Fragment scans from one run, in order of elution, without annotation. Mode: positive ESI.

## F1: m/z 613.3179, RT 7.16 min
strong (>30%): 202.089 313.161 325.161
medium (5-30%): 123.045 181.089 253.111 311.147 314.163 315.177 323.150 326.164 327.171 488.227 613.315

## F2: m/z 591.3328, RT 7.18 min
strong (>30%): 180.107 301.163
medium (5-30%): 302.166 303.177 466.246
weak (<5%): 181.110 304.181

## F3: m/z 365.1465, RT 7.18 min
strong (>30%): 365.146
medium (5-30%): 97.067 123.045 137.063 137.099 161.136 177.099 237.118 251.134 293.141 305.147 305.218 307.154 363.222

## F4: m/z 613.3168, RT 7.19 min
strong (>30%): 202.089 313.161 325.161
medium (5-30%): 123.044 137.062 195.103 203.092 301.160 311.146 314.165 315.176 323.147 326.164 613.314

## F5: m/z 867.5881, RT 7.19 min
strong (>30%): 867.588
weak (<5%): 123.045 123.084 137.062 179.111 180.112 181.087 197.083 267.125 415.202 461.251 499.269 613.313 795.566

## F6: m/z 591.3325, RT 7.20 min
strong (>30%): 180.107 301.163
medium (5-30%): 302.166 303.177 466.246
weak (<5%): 181.110 299.147 304.181 467.249

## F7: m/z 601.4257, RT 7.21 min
strong (>30%): 177.168 201.170 203.185 409.357
medium (5-30%): 123.045 175.065 175.153 189.169 193.165 209.086 215.184 329.165 410.360 599.378

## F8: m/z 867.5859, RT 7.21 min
strong (>30%): 867.587
medium (5-30%): 123.044 181.088 473.250
weak (<5%): 139.080 193.089 197.084 209.085 221.122 249.116 271.122 311.152 325.157 509.320

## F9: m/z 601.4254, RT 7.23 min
strong (>30%): 123.044 177.169 409.358 410.359
medium (5-30%): 149.136 175.152 189.169 193.164 197.082 201.170 203.183 215.185 255.128 329.166

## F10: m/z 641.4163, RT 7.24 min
strong (>30%): 641.419
medium (5-30%): 123.045 123.085 181.088 195.101 197.084 209.084 223.102 237.115 255.126 295.159 311.155 329.164
weak (<5%): 207.103

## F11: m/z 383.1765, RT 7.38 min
strong (>30%): 107.090 109.104 121.065 123.084 123.120 133.105 137.100 157.020 177.093 181.088 193.091 195.104 237.119 255.127

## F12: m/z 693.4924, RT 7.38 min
strong (>30%): 693.493
weak (<5%): 123.044 137.061 197.084 209.083 211.103 223.100 239.098 255.130 271.118 279.239 363.221 381.202 691.362

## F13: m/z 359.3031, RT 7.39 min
strong (>30%): 81.072 95.088 107.088 109.104 121.104 135.120 149.136 163.152 359.303
medium (5-30%): 93.072 133.105 147.121 161.136 195.142

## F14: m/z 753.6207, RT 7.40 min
strong (>30%): 359.303
medium (5-30%): 123.045 135.120 149.137 163.152 177.168 195.143 209.158 249.192 263.207 323.282 341.292 360.308 751.406

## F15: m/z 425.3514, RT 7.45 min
strong (>30%): 107.089 109.104 119.089 133.105 137.100 145.105 159.120 161.136 173.138 175.152 187.151 201.169 203.185 205.164

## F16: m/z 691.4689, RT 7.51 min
strong (>30%): 279.238
medium (5-30%): 123.045 123.083 123.119 137.060 137.135 197.084 237.114 255.125 261.227 280.241 297.248 329.164 385.189

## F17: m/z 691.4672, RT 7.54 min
strong (>30%): 279.238
medium (5-30%): 123.045 181.088 197.084 209.086 237.114 243.217 255.122 261.227 267.129 280.242 297.250 329.164 689.358

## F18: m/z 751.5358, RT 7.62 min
strong (>30%): 751.534
medium (5-30%): 123.044
weak (<5%): 97.067 123.083 181.087 193.090 195.105 197.082 209.082 211.098 237.118 253.108 295.157 415.210

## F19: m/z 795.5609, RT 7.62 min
strong (>30%): 795.562
weak (<5%): 123.044 123.083 137.061 193.089 197.082 209.082 211.100 237.114 255.128 267.125 269.143 283.122 415.201

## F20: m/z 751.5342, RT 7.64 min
strong (>30%): 751.533
weak (<5%): 123.044 123.083 137.061 181.086 195.103 197.085 209.083 221.119 223.097 237.111 255.125 267.126 393.198

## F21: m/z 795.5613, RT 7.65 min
strong (>30%): 795.560
weak (<5%): 123.044 137.060 181.088 197.083 209.083 211.101 223.100 237.116 251.130 255.125 269.143 323.151 357.164

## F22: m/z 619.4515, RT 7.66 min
strong (>30%): 619.452
medium (5-30%): 477.999 540.018
weak (<5%): 197.082 209.082 255.125 329.164 331.960 393.978 413.985 415.981 455.998 476.000 558.029

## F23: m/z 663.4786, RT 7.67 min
strong (>30%): 663.479
weak (<5%): 123.045 137.059 181.088 193.088 197.085 209.084 211.100 237.116 295.121 329.160 341.168 403.202 661.431

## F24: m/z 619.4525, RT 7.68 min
strong (>30%): 619.452
medium (5-30%): 540.017
weak (<5%): 123.044 197.082 209.083 329.166 331.963 393.981 413.986 455.995 476.001 477.997 541.017 558.029

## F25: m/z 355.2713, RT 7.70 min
strong (>30%): 107.088 119.088 121.104 131.088 133.104 145.104 147.120 159.119 161.136 199.152 201.168 215.184 309.264
medium (5-30%): 213.168

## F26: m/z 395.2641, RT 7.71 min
strong (>30%): 395.263
weak (<5%): 107.088 109.104 119.088 123.046 123.083 123.120 137.100 209.084 223.099 237.116 267.129 393.217 393.268

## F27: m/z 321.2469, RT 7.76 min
strong (>30%): 321.246
medium (5-30%): 95.089 109.103 121.103 137.101 139.111 165.095 193.085 203.106 209.084 233.159 263.132 319.194 319.225

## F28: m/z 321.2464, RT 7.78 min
strong (>30%): 321.245
weak (<5%): 109.104 121.104 123.084 124.086 135.084 135.122 165.095 219.105 261.153 265.112 303.164 319.229 319.311

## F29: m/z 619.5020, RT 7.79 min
strong (>30%): 321.246
medium (5-30%): 322.250
weak (<5%): 540.016

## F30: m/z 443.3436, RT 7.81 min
strong (>30%): 165.095 443.344
weak (<5%): 95.089 109.104 123.044 123.082 137.060 137.099 166.098 183.065

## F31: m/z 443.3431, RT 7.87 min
strong (>30%): 165.094 443.343
medium (5-30%): 123.044 123.082
weak (<5%): 137.098 166.097 179.071 179.110 181.088 209.081 237.113 255.125 295.157 311.154

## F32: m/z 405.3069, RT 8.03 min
strong (>30%): 151.078
medium (5-30%): 97.066 99.047 123.083 152.081 169.087 183.064 191.109 197.080 255.127 405.301
weak (<5%): 159.119 175.116 201.165

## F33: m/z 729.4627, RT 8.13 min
strong (>30%): 729.461
medium (5-30%): 123.043 131.073 137.060 163.075 197.081 209.081 211.096 223.097 237.116 255.123 415.199 693.446 693.950

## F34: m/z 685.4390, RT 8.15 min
strong (>30%): 685.436
medium (5-30%): 123.044 131.073 137.060 181.087 195.104 197.082 209.082 237.114 311.149 329.161 369.197 649.419 649.925

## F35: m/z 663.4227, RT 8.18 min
strong (>30%): 663.421
medium (5-30%): 123.043 131.073 137.059 181.086 195.103 197.081 209.082 211.097 255.126 329.162 627.414 627.913
weak (<5%): 123.081

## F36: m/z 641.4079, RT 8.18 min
strong (>30%): 641.407
medium (5-30%): 123.043 131.072 165.091 181.087 197.082 209.082 237.115 255.123 267.126 323.150 325.164 341.164 605.398

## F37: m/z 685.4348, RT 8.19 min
strong (>30%): 685.433
medium (5-30%): 123.044 131.072 137.058 181.088 197.082 209.084 211.099 237.113 251.130 255.125 341.161 649.428 649.925

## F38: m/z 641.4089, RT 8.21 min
strong (>30%): 641.409
medium (5-30%): 123.044 123.083 131.073 137.059 197.081 209.080 223.098 237.113 295.152 323.150 329.162 605.398 605.895

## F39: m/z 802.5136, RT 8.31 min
strong (>30%): 802.509
medium (5-30%): 123.044 123.083 131.073 137.060 181.087 195.105 197.082 209.080 237.113 255.125 385.188 443.229 767.003

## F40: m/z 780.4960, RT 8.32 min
strong (>30%): 780.495
medium (5-30%): 123.043 131.073 137.060 181.087 197.080 209.081 211.097 235.133 255.125 403.194 415.200 744.484 744.986

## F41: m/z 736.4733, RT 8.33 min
strong (>30%): 736.468
medium (5-30%): 123.044 131.072 137.059 181.086 197.081 209.083 255.123 700.460
weak (<5%): 237.113 323.150 700.960 701.465 707.960

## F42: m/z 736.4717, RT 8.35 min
strong (>30%): 736.467
medium (5-30%): 123.044 123.083 131.072 137.059 181.085 197.082 209.083 255.124 267.123 329.161 341.161 700.457 700.961

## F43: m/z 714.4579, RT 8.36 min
strong (>30%): 714.454
medium (5-30%): 123.043 181.086 209.082 223.097 237.113 341.161 678.445 678.948
weak (<5%): 131.071 177.093 197.082 255.126 329.165

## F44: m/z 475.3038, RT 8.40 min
strong (>30%): 251.050 307.114 363.177
medium (5-30%): 123.045 123.082 137.060 169.088 181.086 197.081 252.055 308.117 364.180 473.331 473.360

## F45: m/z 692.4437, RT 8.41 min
strong (>30%): 692.441
medium (5-30%): 123.043 131.072 137.059 181.087 193.086 197.081 209.082 237.114 255.124 329.161 357.155 656.430 656.939

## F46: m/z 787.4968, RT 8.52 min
strong (>30%): 787.491
medium (5-30%): 123.042 131.069 137.058 181.084 195.100 209.079 237.111 253.107 255.120 751.482 751.982
weak (<5%): 179.105 197.078

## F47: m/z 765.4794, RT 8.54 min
strong (>30%): 765.478
medium (5-30%): 123.041 131.071 137.057 197.080 209.077 329.156 729.464 729.972
weak (<5%): 181.083 255.121 385.183 403.193 730.469

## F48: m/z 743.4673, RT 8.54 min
strong (>30%): 743.464
medium (5-30%): 123.041 131.069 137.058 197.077 209.080 707.457
weak (<5%): 157.121 181.083 223.094 253.105 255.119 267.122 707.957

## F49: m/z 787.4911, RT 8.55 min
strong (>30%): 787.489
medium (5-30%): 123.042 131.070 137.057 181.084 193.084 195.100 197.078 209.078 211.093 267.121 381.187 415.193 751.477

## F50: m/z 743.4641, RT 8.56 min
strong (>30%): 743.463
medium (5-30%): 123.041 131.069 137.057 181.084 209.077 255.119 707.452
weak (<5%): 179.066 193.085 197.077 237.109 707.952 741.380

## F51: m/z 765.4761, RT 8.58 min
strong (>30%): 765.471
medium (5-30%): 123.041 137.057 181.083 197.079 207.096 209.079 211.093 255.120 295.150 329.158 341.155 385.181 729.463

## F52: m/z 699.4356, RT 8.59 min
strong (>30%): 699.433
medium (5-30%): 123.040 131.069 137.056 209.077 663.426 663.925
weak (<5%): 157.120 195.098 197.077 223.093 255.116 329.155 381.184

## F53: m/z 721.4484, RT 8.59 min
strong (>30%): 721.447
medium (5-30%): 123.080 131.069 137.057 181.082 197.078 255.119 329.155 685.439 685.936 686.438
weak (<5%): 123.040 179.066 719.454

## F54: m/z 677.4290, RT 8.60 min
strong (>30%): 677.420
medium (5-30%): 123.040 131.070 137.056 181.084 255.120 329.155
weak (<5%): 195.099 197.075 209.074 237.108 369.182 403.191 675.467

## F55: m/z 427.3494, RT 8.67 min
strong (>30%): 95.085 121.099 123.039 123.078 123.115 133.098 159.114 165.089 175.145 187.144 189.161 201.161 223.089 237.107

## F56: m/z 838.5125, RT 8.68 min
strong (>30%): 838.512
medium (5-30%): 123.040 131.067 181.079 197.075 802.496
weak (<5%): 117.089 137.055 157.120 195.096 237.104 255.115 459.214 803.004

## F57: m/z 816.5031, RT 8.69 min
strong (>30%): 816.497
medium (5-30%): 123.040 131.068 137.055 197.075 209.076 237.105 255.115 780.986
weak (<5%): 179.103 181.080 195.096 267.117 443.218

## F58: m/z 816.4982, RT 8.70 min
strong (>30%): 816.496
medium (5-30%): 123.039 131.068 197.076 237.104 267.115 780.487
weak (<5%): 123.077 137.055 181.080 195.094 255.116 415.182 780.990

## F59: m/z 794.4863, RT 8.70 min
strong (>30%): 794.482
medium (5-30%): 123.039 131.068 197.077 209.074 758.970
weak (<5%): 117.089 137.054 181.080 211.091 255.115 403.187 415.187 758.475

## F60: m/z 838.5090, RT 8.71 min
strong (>30%): 838.508
medium (5-30%): 123.039 123.078 137.055 181.079 197.074 211.091 223.089 253.099 253.137 255.116 385.179 403.184 802.499

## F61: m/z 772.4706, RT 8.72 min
strong (>30%): 772.469
medium (5-30%): 123.040 131.067 137.055 255.115 736.464 736.962
weak (<5%): 181.079 195.095 197.072 209.074 211.088 223.089 237.105

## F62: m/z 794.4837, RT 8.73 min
strong (>30%): 794.481
medium (5-30%): 123.039 131.068 197.075 758.976
weak (<5%): 137.053 209.075 211.092 223.090 255.115 329.147 397.179 403.186 758.477

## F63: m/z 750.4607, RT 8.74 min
strong (>30%): 750.457
medium (5-30%): 123.039 131.068 714.449
weak (<5%): 137.053 181.079 195.096 197.074 209.074 223.088 255.111 385.172 403.183 714.949

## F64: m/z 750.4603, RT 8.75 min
strong (>30%): 750.456
medium (5-30%): 123.040 131.068 209.072 714.446
weak (<5%): 137.055 157.118 181.079 197.075 223.088 255.114 329.150 403.184 714.951

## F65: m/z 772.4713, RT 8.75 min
strong (>30%): 772.467
medium (5-30%): 123.039 123.078 131.067 137.054 181.080 195.095 197.074 209.074 237.105 255.116 267.114 736.457 736.965

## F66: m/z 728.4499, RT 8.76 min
strong (>30%): 728.443
medium (5-30%): 123.039 131.067 197.073 255.115 692.432 692.937
weak (<5%): 137.054 157.119 181.080 195.095 209.073 253.100 369.179

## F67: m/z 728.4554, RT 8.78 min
strong (>30%): 728.452
medium (5-30%): 123.040 131.069 181.080 197.076 209.076 237.108 255.119 692.442
weak (<5%): 137.056 195.097 253.105 329.155 385.178

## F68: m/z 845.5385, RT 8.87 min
strong (>30%): 845.535
medium (5-30%): 123.042 131.070 197.078 209.079 810.023
weak (<5%): 137.058 181.084 211.094 255.121 295.153 385.182 425.212 843.422

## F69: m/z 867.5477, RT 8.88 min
strong (>30%): 867.548
medium (5-30%): 123.042 131.071 137.059 139.074 195.099 831.539
weak (<5%): 117.090 181.084 197.077 209.080 211.094 403.196 461.238

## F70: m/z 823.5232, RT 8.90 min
strong (>30%): 823.520
medium (5-30%): 123.042 131.070 788.013
weak (<5%): 117.092 137.057 157.122 181.083 193.082 197.077 223.096 267.122 403.193 787.520

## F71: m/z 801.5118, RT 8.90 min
strong (>30%): 801.507
medium (5-30%): 123.042 131.071 766.002
weak (<5%): 123.080 137.059 181.086 197.079 209.077 223.095 237.108 255.121 443.225 765.500

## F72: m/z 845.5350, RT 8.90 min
strong (>30%): 845.532
medium (5-30%): 123.043 131.069 137.057 137.097 181.083 197.079 209.081 223.093 237.110 253.105 255.118 279.121
weak (<5%): 195.100

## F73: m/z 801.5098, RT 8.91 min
strong (>30%): 801.507
medium (5-30%): 131.071 137.057
weak (<5%): 117.089 123.043 157.123 181.083 197.080 209.077 237.110 253.106 255.121 765.496 765.996

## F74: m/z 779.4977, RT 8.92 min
strong (>30%): 779.493
medium (5-30%): 117.091 123.041 131.071 181.086 197.079 743.484 743.985
weak (<5%): 137.058 157.123 209.077 403.193 744.489 777.528

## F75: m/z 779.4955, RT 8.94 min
strong (>30%): 779.494
medium (5-30%): 123.043 131.071 137.058 197.077
weak (<5%): 123.081 157.122 181.083 209.079 237.109 255.120 329.158 743.483 743.983

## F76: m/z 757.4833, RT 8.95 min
strong (>30%): 757.480
medium (5-30%): 123.041 137.057 197.078 721.469
weak (<5%): 131.071 157.123 195.097 209.078 223.094 253.107 255.119 267.119 341.157

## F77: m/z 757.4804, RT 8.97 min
strong (>30%): 757.478
medium (5-30%): 123.042 131.070 195.099 209.077 211.093
weak (<5%): 157.122 197.077 237.108 369.187 397.179 399.197 721.467 721.971

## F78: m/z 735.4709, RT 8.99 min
strong (>30%): 735.466
medium (5-30%): 123.042 197.078 255.120 329.158 732.799 733.469
weak (<5%): 123.080 137.059 195.099 209.079 267.119 403.195 733.126

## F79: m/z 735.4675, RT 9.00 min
strong (>30%): 735.464
medium (5-30%): 123.042 137.058 181.084 197.077 209.078 255.122 329.158 699.457 699.953
weak (<5%): 335.185 403.190 415.187 733.125

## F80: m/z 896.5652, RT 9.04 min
strong (>30%): 896.563
medium (5-30%): 123.080 131.071 137.057 197.078 211.093 255.120
weak (<5%): 195.100 441.207 477.229 493.222 860.564 893.556 894.082

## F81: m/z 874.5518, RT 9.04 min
strong (>30%): 874.550
medium (5-30%): 123.041 131.071 181.082 209.076 255.118
weak (<5%): 137.058 157.122 195.099 197.077 211.094 237.107 838.540 839.048

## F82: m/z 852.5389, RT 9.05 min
strong (>30%): 852.536
medium (5-30%): 123.041 131.069 816.528
weak (<5%): 117.092 123.080 157.123 181.085 195.100 197.077 209.077 237.110 267.118 817.031

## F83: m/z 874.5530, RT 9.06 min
strong (>30%): 874.550
medium (5-30%): 123.041 131.069 181.083 197.078
weak (<5%): 137.058 157.121 195.099 209.079 237.110 251.124 253.103 255.119 499.247

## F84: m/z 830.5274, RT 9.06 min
strong (>30%): 830.524
medium (5-30%): 123.041 131.070 794.519 795.015
weak (<5%): 137.056 175.132 193.083 195.098 197.077 209.078 211.092 237.109 415.192

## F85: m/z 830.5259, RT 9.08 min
strong (>30%): 830.523
medium (5-30%): 123.042 131.070 794.514
weak (<5%): 117.091 137.057 157.121 193.083 195.098 197.078 209.077 237.109 795.018 795.519

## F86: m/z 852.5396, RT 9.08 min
strong (>30%): 852.537
medium (5-30%): 123.040 131.068
weak (<5%): 137.055 157.122 195.099 197.078 209.078 211.093 223.091 269.133 397.181 415.190 849.532

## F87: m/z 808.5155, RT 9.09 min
strong (>30%): 808.511
medium (5-30%): 123.041 131.069 137.057 197.077
weak (<5%): 117.090 157.122 209.077 223.093 255.119 385.180 403.194 772.493 773.000

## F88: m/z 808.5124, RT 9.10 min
strong (>30%): 808.511
medium (5-30%): 131.070
weak (<5%): 123.042 123.080 157.121 181.084 197.077 209.079 253.103 255.120 267.120 329.158 403.189 772.501

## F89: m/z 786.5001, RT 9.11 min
strong (>30%): 786.499
medium (5-30%): 123.042 131.070 197.078 209.078 237.108 750.488
weak (<5%): 115.074 123.080 137.058 195.097 255.118 385.181 750.993

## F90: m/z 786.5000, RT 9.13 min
strong (>30%): 786.498
medium (5-30%): 123.041
weak (<5%): 99.081 131.070 137.057 157.121 195.098 197.077 209.078 223.093 237.108 255.119 750.487 750.985

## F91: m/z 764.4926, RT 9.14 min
strong (>30%): 764.485
medium (5-30%): 123.041 131.069 137.057 181.081 197.077 237.110 255.118 373.272 403.190 761.474 762.147 762.487
weak (<5%): 311.144

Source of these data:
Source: Homo sapiens
Instrument: maXis
Preparation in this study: Dry fecal swabs extracted with 90% ethanol, resuspended in 50% methanol; internal standards sulfonamides; C18 reverse-phase UHPLC, Bruker maXis Impact HD, positive ESI.
Method: C18 RP-UHPLC, positive ESI, Bruker maXis Impact HD
Extract: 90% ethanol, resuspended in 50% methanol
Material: feces (swab extract)
Dataset: feeding study
Tags: human, fecal, swab wash test
Accession: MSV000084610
